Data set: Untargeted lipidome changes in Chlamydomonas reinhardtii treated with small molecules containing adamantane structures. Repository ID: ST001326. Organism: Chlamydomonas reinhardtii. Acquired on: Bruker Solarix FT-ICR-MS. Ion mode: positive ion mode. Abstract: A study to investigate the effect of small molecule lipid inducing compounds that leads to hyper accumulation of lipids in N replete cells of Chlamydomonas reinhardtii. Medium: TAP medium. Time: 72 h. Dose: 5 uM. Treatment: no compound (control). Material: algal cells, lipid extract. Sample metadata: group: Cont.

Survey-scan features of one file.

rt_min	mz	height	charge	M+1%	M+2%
26.33	795.540	7.2e6	1	69	20
26.33	872.503	3.7e6	-	-	-
26.33	1185.697	2.4e6	1	83	64
26.34	746.516	8.3e6	1	53	-
26.34	734.355	7.4e6	-	-	-
26.34	762.580	7.1e6	-	-	-
26.34	733.507	5.2e6	-	-	-
26.34	734.683	4.7e6	-	-	-
26.34	818.573	3.4e6	-	-	-
26.34	812.453	3.2e6	1	60	-
26.34	1808.995	2.1e6	1	77	-
26.34	838.477	1.8e6	1	61	-
26.35	772.525	2.3e6	1	58	-
26.35	766.545	2.0e6	-	-	-
26.35	1452.421	1.9e6	1	84	-
26.36	396.290	4.8e6	2	44	-
26.36	928.428	2.5e6	1	57	-
26.36	873.534	2.1e6	-	-	-
26.36	253.524	1.7e6	3	53	-
26.37	792.506	6.3e6	1	49	16
26.37	866.553	2.5e6	1	56	-
26.37	756.447	2.3e6	1	54	-
26.37	841.670	2.0e6	-	-	-
26.37	864.483	1.9e6	1	61	-
26.38	819.594	4.2e6	1	58	-
26.38	794.615	2.9e6	-	-	-
26.38	1923.943	2.8e6	-	-	-
26.38	893.495	2.6e6	-	-	-
26.40	354.274	4.6e6	2	46	-
26.40	183.638	4.6e6	-	-	-
26.40	1928.081	4.3e6	-	-	-
26.40	253.536	1.8e6	3	50	-
26.41	756.499	7.6e6	1	52	-
26.41	708.419	6.8e6	1	47	12
26.41	840.609	3.9e6	1	53	19
26.41	253.530	3.5e6	3	50	-
26.41	396.305	3.5e6	-	-	-
26.41	929.510	3.3e6	1	29	-
26.41	732.413	1.9e6	1	52	-
26.41	746.419	1.8e6	1	49	-
26.42	735.728	6.8e6	-	-	-
26.42	766.576	3.6e6	-	-	-
26.43	818.621	4.4e6	-	-	-
26.43	761.676	1.8e6	-	-	-
26.44	820.647	3.2e6	1	29	-
26.45	734.981	2.0e6	-	-	-
26.45	763.583	1.8e6	-	-	-
26.46	183.893	5.8e6	-	-	-
26.46	756.390	2.5e6	1	46	-
26.46	1444.098	2.3e6	1	44	-
26.46	183.889	2.2e6	-	-	-
26.46	1629.041	2.0e6	-	-	-
26.47	734.254	4.5e6	-	-	-
26.47	1442.035	4.5e6	-	-	-
26.47	760.352	4.3e6	1	52	-
26.47	735.055	2.2e6	1	74	-
26.47	1444.077	2.0e6	-	-	-
26.48	183.912	3.9e6	-	-	-
26.50	244.889	8.1e6	-	-	-
26.50	735.187	3.7e6	-	-	-
26.50	735.035	2.7e6	-	-	-
26.50	735.903	2.6e6	-	-	-
26.50	734.940	2.6e6	-	-	-
26.50	734.912	2.4e6	-	-	-
26.50	734.968	2.4e6	-	-	-
26.50	735.008	1.8e6	-	-	-
26.51	1496.081	6.8e6	-	-	-
26.51	792.662	5.6e6	1	52	-
26.51	1940.588	4.7e6	-	-	-
26.51	734.202	4.4e6	-	-	-
26.51	872.504	3.6e6	-	-	-
26.51	1493.689	1.9e6	-	-	-
26.51	1466.029	1.8e6	-	-	-
26.52	245.175	3.5e6	-	-	-
26.52	245.528	3.0e6	-	-	-
26.52	646.771	2.8e6	-	-	-
26.52	646.303	2.1e6	-	-	-
26.52	1628.977	2.0e6	-	-	-
26.52	1606.004	1.9e6	-	-	-
26.53	1468.400	7.9e6	1	102	-
26.53	794.613	6.7e6	-	-	-
26.53	819.620	6.0e6	-	-	-
26.53	396.314	3.0e6	-	-	-
26.53	380.260	2.9e6	-	-	-
26.53	734.885	2.9e6	1	61	-
26.53	734.871	2.8e6	-	-	-
26.53	736.103	1.9e6	-	-	-
26.53	760.213	1.8e6	-	-	-
26.54	1469.697	7.9e6	1	37	-
26.54	1923.928	3.1e6	-	-	-
26.54	734.996	2.4e6	-	-	-
26.54	734.011	1.9e6	-	-	-
26.55	183.914	6.3e6	-	-	-
26.55	1490.026	6.1e6	1	104	51
26.55	245.224	5.5e6	-	-	-
26.55	1928.060	4.4e6	-	-	-
26.55	733.996	2.9e6	-	-	-
26.55	245.535	2.6e6	-	-	-
26.55	245.544	2.4e6	-	-	-
26.55	756.459	2.2e6	-	-	-
